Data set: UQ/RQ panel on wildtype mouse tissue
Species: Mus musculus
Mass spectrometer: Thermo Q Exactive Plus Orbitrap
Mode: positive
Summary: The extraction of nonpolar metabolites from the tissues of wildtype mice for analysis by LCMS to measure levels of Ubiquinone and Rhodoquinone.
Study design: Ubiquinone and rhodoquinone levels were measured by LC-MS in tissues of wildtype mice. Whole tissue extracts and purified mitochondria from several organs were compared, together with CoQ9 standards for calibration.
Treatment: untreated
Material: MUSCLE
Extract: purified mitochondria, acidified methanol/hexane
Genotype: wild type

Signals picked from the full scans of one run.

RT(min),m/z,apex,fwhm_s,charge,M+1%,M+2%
5.87,915.677,1.1e5,8,1,47,-
5.87,610.629,4.9e4,5,-,-,-
5.95,870.754,4.7e5,10,-,-,-
5.95,849.692,1.5e5,7,1,60,20
5.96,896.768,5.8e5,8,1,65,29
5.96,844.740,2.8e5,9,1,60,25
5.96,875.708,2.5e5,9,1,59,21
5.96,818.723,1.2e5,7,1,60,29
5.96,823.676,6.6e4,7,1,61,-
5.97,901.723,3.2e5,7,1,65,23
5.97,917.694,2.8e5,7,1,55,31
5.97,891.675,2.2e5,10,1,64,-
5.97,865.659,1.3e5,8,-,-,-
5.97,839.643,6.5e4,6,-,-,-
5.98,871.758,2.9e5,10,1,44,18
6.02,758.223,2.1e6,7,1,72,61
6.02,779.152,9.2e4,6,1,66,65
6.03,685.427,1.4e5,25,-,-,-
6.04,610.629,5.1e4,11,-,-,-
6.13,771.639,4.8e4,13,1,61,-
6.17,918.686,6.0e4,20,-,-,-
6.17,884.781,5.1e4,9,-,-,-
6.21,880.721,5.0e4,4,-,-,-
6.26,685.421,1.2e5,8,-,-,-
6.28,948.803,1.4e5,8,1,72,57
6.28,969.725,8.9e4,7,1,71,46
6.29,640.589,2.2e5,30,-,-,-
6.29,943.714,1.4e5,7,1,72,-
6.29,612.559,4.9e4,5,1,41,-
6.29,951.821,4.8e4,11,1,50,-
6.30,922.788,2.7e5,8,1,73,-
6.30,927.739,1.6e5,7,1,66,-
6.30,953.755,8.1e4,9,1,70,66
6.32,641.592,9.6e4,30,-,-,-
6.32,902.720,6.7e4,7,-,-,-
6.33,636.589,4.7e4,9,-,-,-
6.34,612.606,8.3e4,13,1,45,-
6.36,926.819,4.7e4,27,-,-,-
6.38,601.530,4.7e4,6,-,-,-
6.39,903.740,6.7e5,7,1,64,21
6.39,898.786,6.0e5,9,1,65,29
6.39,919.713,4.2e5,9,1,67,35
6.39,734.742,5.5e4,8,1,57,-
6.41,877.726,7.9e5,8,1,59,-
6.41,872.771,7.4e5,10,1,64,25
6.41,846.755,4.1e5,9,1,57,23
6.41,851.710,3.8e5,7,1,63,21
6.41,879.745,1.4e5,8,-,-,-
6.41,901.813,6.5e4,9,1,27,-
6.42,935.687,6.0e4,14,-,-,-
6.43,893.699,4.9e5,9,1,62,34
6.43,867.682,2.6e5,9,1,58,-
6.43,612.611,1.0e5,110,-,-,-
6.44,610.574,1.1e5,9,-,-,-
6.44,685.400,1.1e5,7,-,-,-
6.44,614.626,7.9e4,193,-,-,-
6.45,841.666,1.3e5,7,1,56,31
6.45,869.692,9.0e4,10,1,38,-
6.45,909.683,5.2e4,28,-,-,-
6.45,611.588,5.0e4,43,-,-,-
6.46,820.738,1.4e5,8,1,60,25
6.46,825.695,1.1e5,8,1,64,24
6.54,950.824,5.4e4,9,1,67,-
6.55,685.428,1.1e5,14,-,-,-
6.56,668.620,3.0e5,45,1,48,12
6.56,696.651,2.0e5,41,1,49,15
6.56,638.607,1.7e5,46,-,-,-
6.56,945.728,7.6e4,10,1,68,36
6.56,879.630,6.6e4,14,-,-,-
6.57,924.804,1.3e5,12,1,70,-
6.64,881.688,5.3e4,5,-,-,-
6.64,907.705,5.0e4,7,1,65,-
6.66,860.774,8.7e4,7,1,63,34
6.66,886.796,7.3e4,8,1,66,44
6.66,891.737,5.2e4,7,-,-,-
6.67,865.728,6.6e4,6,1,69,-
6.70,834.758,4.9e4,7,1,55,-
6.73,639.610,8.1e4,45,-,-,-
6.83,610.576,7.8e4,4,-,-,-
6.84,928.846,4.7e4,10,-,-,-
6.86,922.734,3.6e5,7,-,-,-
6.86,963.715,5.9e4,11,-,-,-
6.87,931.769,5.6e4,12,1,63,-
6.88,900.803,4.6e5,9,1,66,29
6.89,905.758,6.9e5,8,1,65,23
6.89,921.731,5.5e5,7,-,-,-
6.89,923.739,1.6e5,9,1,39,16
6.89,601.529,5.9e4,4,-,-,-
6.91,895.716,7.0e5,9,1,58,27
6.92,879.750,8.9e5,8,1,60,20
6.92,874.787,6.0e5,9,1,59,24
6.93,937.701,6.0e4,14,1,76,-
6.95,832.242,9.9e5,9,1,81,70
6.95,911.693,5.5e4,14,-,-,-
6.96,853.727,4.4e5,9,1,59,18
6.98,869.700,3.5e5,9,1,52,26
6.98,848.772,2.7e5,11,1,58,25
7.00,827.713,1.1e5,8,1,61,18
7.00,822.759,8.6e4,8,1,52,19
7.01,666.640,1.5e5,38,1,50,-
7.01,843.687,1.0e5,9,1,56,26
7.06,879.625,5.6e4,7,-,-,-
7.07,685.420,8.8e4,10,-,-,-
7.08,714.645,4.7e4,6,1,41,-
7.15,610.615,4.8e4,13,-,-,-
7.21,685.431,8.0e4,8,-,-,-
7.21,888.805,6.0e4,8,1,56,-
7.22,867.736,5.1e4,9,1,66,-
7.23,909.713,6.0e4,10,1,63,62
7.24,883.701,5.0e4,10,1,71,54
7.45,923.748,2.9e5,11,-,-,-
7.45,925.755,8.4e4,12,-,-,-
7.45,949.765,4.8e4,9,1,72,-
7.46,933.797,5.8e4,7,1,69,-
7.46,965.727,5.0e4,12,-,-,-
7.47,902.820,2.4e5,11,1,65,-
7.48,909.794,8.5e4,9,1,27,-
7.49,907.776,4.0e5,10,1,64,-
7.50,924.752,1.9e5,10,-,-,-
7.53,881.760,5.0e5,10,1,62,20
7.53,897.732,3.8e5,10,1,57,26
7.54,876.804,2.8e5,10,1,60,23
7.54,939.714,4.7e4,13,-,-,-
7.63,855.744,2.2e5,9,1,59,17
7.64,850.789,1.4e5,10,1,58,19
7.65,871.717,1.9e5,10,1,57,26
7.93,638.615,4.8e4,34,1,47,-
7.95,696.651,6.9e4,32,1,45,-
8.02,869.703,5.3e4,40,1,50,-
8.10,610.616,5.2e4,76,-,-,-
8.10,615.574,7.5e4,32,-,-,-
8.10,685.429,7.9e4,24,-,-,-
8.18,685.432,6.5e4,1,-,-,-
8.21,910.259,9.0e4,13,1,43,-
8.22,906.261,3.5e5,13,1,88,80
8.22,685.427,7.7e4,5,-,-,-
8.24,909.260,1.6e5,14,-,-,-
8.24,685.419,8.2e4,2,-,-,-
8.32,926.769,5.2e4,8,-,-,-
8.33,909.809,7.4e4,10,-,-,-
8.34,904.840,7.1e4,12,1,64,-
8.35,910.810,4.7e4,6,-,-,-
8.35,925.765,8.7e4,10,-,-,-
8.35,685.430,7.9e4,5,-,-,-
8.42,685.430,7.1e4,4,-,-,-
8.55,685.429,8.0e4,8,-,-,-
8.71,610.617,5.3e4,3,-,-,-
8.80,610.633,5.2e4,3,-,-,-
8.85,685.428,7.9e4,16,1,46,9
8.85,610.616,5.0e4,1,-,-,-
8.87,685.430,8.0e4,4,-,-,-
8.91,610.632,4.8e4,4,-,-,-
8.92,685.423,7.0e4,4,-,-,-
8.95,610.616,5.1e4,3,-,-,-
8.96,685.432,6.8e4,2,-,-,-
8.97,610.632,5.4e4,3,-,-,-
8.98,685.423,6.8e4,2,-,-,-
9.02,610.618,5.1e4,1,-,-,-
9.04,685.431,7.4e4,15,-,-,-
9.11,610.617,5.2e4,5,-,-,-
9.13,610.632,5.1e4,1,-,-,-
9.20,610.632,5.2e4,2,-,-,-
9.29,685.424,7.9e4,3,-,-,-
9.30,610.618,5.3e4,5,-,-,-
9.33,685.429,7.4e4,7,-,-,-
9.34,610.632,5.1e4,4,-,-,-
9.44,610.618,4.7e4,2,-,-,-
9.44,685.431,7.6e4,7,-,-,-
9.44,610.632,4.9e4,5,-,-,-
9.51,685.430,7.4e4,6,-,-,-
9.60,610.632,4.8e4,2,-,-,-
9.65,685.432,7.0e4,7,-,-,-
9.67,610.617,5.4e4,2,-,-,-
9.68,610.633,5.3e4,2,-,-,-
9.69,615.575,1.1e5,89,-,-,-
9.71,792.556,5.8e4,1,-,-,-
9.72,752.547,4.8e4,2,-,-,-
9.72,685.394,4.8e4,3,1,41,-
9.72,632.778,6.4e4,2,1,50,31
9.72,631.781,5.2e4,2,-,-,-
9.72,621.749,5.1e4,2,-,-,-
9.72,623.742,4.8e4,2,-,-,-
9.75,900.747,6.7e4,7,-,-,-
9.76,928.776,8.3e4,7,-,-,-
9.76,954.792,5.2e4,6,1,63,18
9.76,761.587,6.6e4,15,-,-,-
9.76,786.602,7.8e4,10,1,48,-
9.76,929.779,4.8e4,6,1,32,-
9.77,788.636,7.6e4,9,1,49,-
9.77,792.554,5.9e4,8,1,52,-
9.78,836.541,9.0e4,10,-,-,-
9.79,605.550,6.5e4,15,-,-,-
10.25,764.524,2.1e5,38,1,52,-
